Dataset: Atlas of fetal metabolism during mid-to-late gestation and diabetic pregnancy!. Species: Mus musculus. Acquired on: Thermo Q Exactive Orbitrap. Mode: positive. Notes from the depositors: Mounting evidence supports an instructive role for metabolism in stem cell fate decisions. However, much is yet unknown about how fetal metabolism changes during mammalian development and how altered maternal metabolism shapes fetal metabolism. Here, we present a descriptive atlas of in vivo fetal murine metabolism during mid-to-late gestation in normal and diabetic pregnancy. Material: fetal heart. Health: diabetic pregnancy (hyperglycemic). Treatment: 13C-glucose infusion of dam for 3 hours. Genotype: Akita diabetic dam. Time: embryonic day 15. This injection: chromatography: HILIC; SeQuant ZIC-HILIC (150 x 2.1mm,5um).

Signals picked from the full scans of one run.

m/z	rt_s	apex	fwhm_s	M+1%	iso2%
265.1119	564	1.5e4	33	-	-
714.1538	564	1.5e4	27	-	-
478.8353	564	1.4e4	23	-	-
286.0289	564	1.1e4	17	-	-
246.0369	564	1.1e4	23	-	-
256.8990	564	1.1e4	16	-	-
472.1251	564	1.1e4	13	-	-
281.0737	564	9.9e3	17	-	-
192.9876	564	9.7e3	17	-	-
308.0742	568	1.4e5	16	19	-
219.0055	568	1.3e5	16	15	-
237.0160	568	9.6e4	16	14	-
240.9251	568	5.5e4	33	-	-
290.0637	568	5.1e4	16	-	-
316.1335	568	5.0e4	16	-	-
278.9099	568	4.1e4	27	-	-
432.0669	568	3.3e4	17	-	-
332.0538	568	2.8e4	77	-	-
260.0532	568	2.8e4	56	-	-
276.0473	568	2.5e4	16	-	-
313.1237	568	2.4e4	16	-	-
279.0670	568	2.3e4	27	-	-
373.9115	568	2.3e4	33	-	-
573.0601	568	1.8e4	13	-	-
140.9949	568	1.5e4	13	-	-
380.8581	568	1.5e4	30	-	-
277.0507	568	1.3e4	13	-	-
247.1038	568	1.2e4	20	-	-
494.1069	568	1.2e4	20	-	-
285.0255	568	1.2e4	20	-	-
454.0490	568	1.1e4	13	-	-
306.0947	568	1.0e4	20	-	-
524.1178	568	9.6e3	13	-	-
440.9626	568	8.4e3	17	-	-
283.0778	568	7.7e3	40	-	-
291.0476	571	1.0e5	20	17	-
343.1920	571	7.1e4	20	-	-
176.9617	571	4.6e4	50	-	-
315.1858	571	3.0e4	20	-	-
329.0046	571	2.4e4	40	-	-
255.0265	571	2.3e4	20	-	-
340.1820	571	2.1e4	17	-	-
617.9498	571	2.0e4	46	-	-
408.1071	571	1.9e4	17	-	-
343.0400	571	1.9e4	13	-	-
432.9887	571	1.7e4	13	-	-
291.1552	571	1.5e4	17	-	-
322.0899	571	1.3e4	13	-	-
357.9340	571	1.3e4	30	-	-
452.8434	571	1.1e4	20	-	-
300.9838	571	1.1e4	67	-	-
347.1673	571	1.0e4	13	-	-
404.1124	571	8.1e3	13	-	-
191.0665	574	1.4e5	20	-	-
303.0476	574	4.1e4	30	-	-
316.9613	574	2.2e4	43	-	-
213.0481	574	2.2e4	13	-	-
193.9884	574	1.9e4	67	-	-
205.1186	574	1.6e4	17	-	-
189.1349	574	1.5e4	36	-	-
275.9347	574	1.1e4	71	-	-
202.1442	574	7.4e3	40	-	-
589.0449	578	8.4e4	17	27	-
333.0597	578	7.2e4	33	-	-
665.0396	578	3.9e4	20	-	-
428.0795	578	3.6e4	17	-	-
590.1093	578	3.3e4	17	-	-
587.0989	578	3.2e4	17	-	-
316.0331	578	3.1e4	23	-	-
338.0151	578	2.5e4	20	-	-
684.2564	578	2.2e4	23	-	-
231.0112	578	2.2e4	33	-	-
567.0625	578	2.0e4	17	-	-
687.0215	578	1.9e4	17	-	-
502.9866	578	1.9e4	17	-	-
300.1920	578	1.8e4	20	-	-
186.0164	578	1.4e4	13	-	-
319.1614	578	1.2e4	17	-	-
252.9934	578	9.6e3	30	-	-
298.2743	578	8.0e3	178	-	-
394.1900	578	7.4e3	37	-	-
422.0362	581	1.3e5	20	14	-
273.1480	581	8.4e4	23	8	-
212.1316	581	6.9e4	13	-	-
226.0559	581	5.2e4	23	-	-
117.1027	581	2.7e4	26	-	-
649.0230	581	2.4e4	20	-	-
366.0964	581	2.0e4	16	-	-
315.0492	581	1.1e4	60	-	-
89.0716	581	9.8e3	265	-	-
257.1690	581	9.2e3	108	-	-
354.2851	581	7.9e3	26	-	-
151.0868	581	7.1e3	30	-	-
525.0300	584	1.1e5	20	13	-
242.6421	584	7.3e4	23	26	-
605.9803	584	5.4e4	20	-	-
627.9479	584	4.8e4	27	26	-
136.0619	584	3.7e4	74	-	-
284.1969	584	3.1e4	91	-	-
725.9261	584	3.0e4	20	-	-
